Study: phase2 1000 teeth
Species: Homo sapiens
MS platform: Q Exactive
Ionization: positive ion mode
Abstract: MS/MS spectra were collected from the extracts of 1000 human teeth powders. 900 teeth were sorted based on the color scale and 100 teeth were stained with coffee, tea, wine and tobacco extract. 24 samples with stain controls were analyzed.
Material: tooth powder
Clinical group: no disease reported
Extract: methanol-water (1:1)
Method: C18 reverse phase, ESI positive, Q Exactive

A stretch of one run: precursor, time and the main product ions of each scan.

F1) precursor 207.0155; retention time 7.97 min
115.9631  1.000, 116.9708  0.061, 133.9734  0.466, 156.9894  0.118, 165.9895  0.094, 184.0003  0.193

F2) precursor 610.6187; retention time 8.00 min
281.2922  0.363, 282.2762  0.943, 299.3025  0.233, 309.3232  0.370, 310.3070  1.000, 327.3336  0.227, 565.5614  0.412

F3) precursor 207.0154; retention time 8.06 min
115.9630  1.000, 116.9708  0.032, 133.9733  0.452, 156.9894  0.135, 165.9891  0.077, 184.0001  0.202

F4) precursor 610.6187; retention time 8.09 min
281.2922  0.348, 282.2762  0.926, 299.3026  0.228, 309.3230  0.318, 310.3071  1.000, 327.3337  0.216, 565.5616  0.404

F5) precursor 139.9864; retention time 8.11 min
98.9605  0.065, 116.9708  1.000, 139.9867  0.100

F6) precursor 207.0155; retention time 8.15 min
115.9630  1.000, 116.9706  0.052, 133.9734  0.438, 156.9893  0.093, 165.9892  0.100, 183.9996  0.137

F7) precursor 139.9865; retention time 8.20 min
98.9605  0.071, 116.9708  1.000, 139.9866  0.123

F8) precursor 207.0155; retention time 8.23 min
115.9630  1.000, 116.9709  0.062, 133.9734  0.429, 156.9895  0.117, 165.9896  0.076, 184.0002  0.162

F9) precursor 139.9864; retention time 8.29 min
98.9606  0.070, 116.9708  1.000, 139.9867  0.106

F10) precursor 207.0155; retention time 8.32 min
115.9630  1.000, 116.9707  0.035, 133.9733  0.443, 156.9890  0.126, 165.9897  0.084, 183.9996  0.156

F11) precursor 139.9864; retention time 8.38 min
98.9604  0.064, 116.9708  1.000, 139.9863  0.106

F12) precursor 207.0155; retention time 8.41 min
115.9631  1.000, 133.9733  0.366, 156.9894  0.097, 165.9892  0.089, 183.9996  0.182

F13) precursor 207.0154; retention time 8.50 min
115.9630  1.000, 116.9707  0.068, 133.9733  0.406, 156.9896  0.144, 165.9898  0.099, 184.0002  0.138

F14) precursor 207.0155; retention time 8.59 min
115.9630  1.000, 116.9705  0.059, 133.9734  0.407, 156.9892  0.101, 165.9897  0.097, 183.9997  0.127

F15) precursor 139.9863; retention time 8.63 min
98.9605  0.069, 116.9708  1.000, 139.9869  0.115

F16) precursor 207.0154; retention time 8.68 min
115.9630  1.000, 133.9736  0.386, 156.9895  0.140, 165.9897  0.076, 183.9993  0.192

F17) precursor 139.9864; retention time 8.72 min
98.9604  0.089, 116.9708  1.000, 139.9866  0.103

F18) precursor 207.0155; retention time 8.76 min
115.9630  1.000, 116.9710  0.045, 133.9735  0.411, 156.9900  0.081, 165.9901  0.043, 183.9995  0.101

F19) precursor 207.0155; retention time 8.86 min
115.9631  1.000, 133.9736  0.433, 156.9890  0.113, 165.1119  0.039, 165.9894  0.046, 183.9997  0.189

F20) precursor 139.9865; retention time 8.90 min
98.9606  0.091, 116.9709  1.000, 139.9866  0.111

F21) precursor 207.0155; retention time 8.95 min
115.9630  1.000, 133.9734  0.469, 156.9896  0.089, 165.9896  0.103, 183.9998  0.132

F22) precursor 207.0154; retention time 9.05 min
115.9630  1.000, 116.9706  0.071, 133.9734  0.422, 156.9895  0.042, 165.9896  0.047, 184.0003  0.150

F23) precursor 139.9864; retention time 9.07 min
98.9606  0.066, 116.9709  1.000, 139.9867  0.108

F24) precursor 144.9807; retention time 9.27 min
100.1111  0.108, 103.9546  0.096, 121.9650  1.000, 144.9808  0.107

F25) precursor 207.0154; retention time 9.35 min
115.9631  1.000, 116.9706  0.041, 133.9735  0.407, 156.9895  0.109, 165.9895  0.092, 183.9991  0.149

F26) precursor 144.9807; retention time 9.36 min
100.1112  0.098, 103.9546  0.103, 121.9650  1.000, 144.9809  0.103

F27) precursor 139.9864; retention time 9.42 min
98.9606  0.090, 116.9709  1.000, 139.9868  0.133

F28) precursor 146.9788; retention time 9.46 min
105.9528  0.102, 123.9633  1.000, 146.9790  0.117

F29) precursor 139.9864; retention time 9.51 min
98.9602  0.070, 116.9708  1.000, 139.9864  0.106

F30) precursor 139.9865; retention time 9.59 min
98.9604  0.069, 116.9709  1.000, 139.9870  0.123

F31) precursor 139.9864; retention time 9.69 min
98.9604  0.077, 116.9708  1.000, 139.9868  0.106

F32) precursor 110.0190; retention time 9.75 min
77.9982  0.080, 87.0033  1.000, 90.9468  0.040, 96.0084  0.075

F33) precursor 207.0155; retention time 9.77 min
115.9630  1.000, 116.9707  0.065, 124.0857  0.032, 133.9734  0.403, 148.0853  0.032, 156.9893  0.089, 165.1121  0.134, 165.9897  0.072, 183.9998  0.165

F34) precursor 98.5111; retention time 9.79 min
81.0441  0.142, 87.0033  1.000, 90.9469  0.277, 96.0084  0.067

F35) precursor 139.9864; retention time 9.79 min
88.9515  0.031, 98.9603  0.073, 111.9673  0.063, 116.9708  1.000, 139.9866  0.081

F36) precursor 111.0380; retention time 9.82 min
79.0172  0.078, 83.0598  0.045, 87.0033  0.367, 88.0034  1.000, 90.9467  0.042, 94.0277  0.049, 96.0084  0.035, 97.0086  0.510, 99.0128  0.060, 106.0136  0.032

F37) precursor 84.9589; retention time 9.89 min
84.0753  0.014, 84.9590  1.000, 85.0389  0.240, 85.0468  0.048, 85.0753  0.184, 85.0835  0.063

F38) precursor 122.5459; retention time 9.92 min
79.0173  1.000, 88.0224  0.462

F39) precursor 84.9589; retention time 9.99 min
84.9590  1.000, 85.0279  0.034, 85.0390  0.206, 85.0472  0.082, 85.0754  0.253
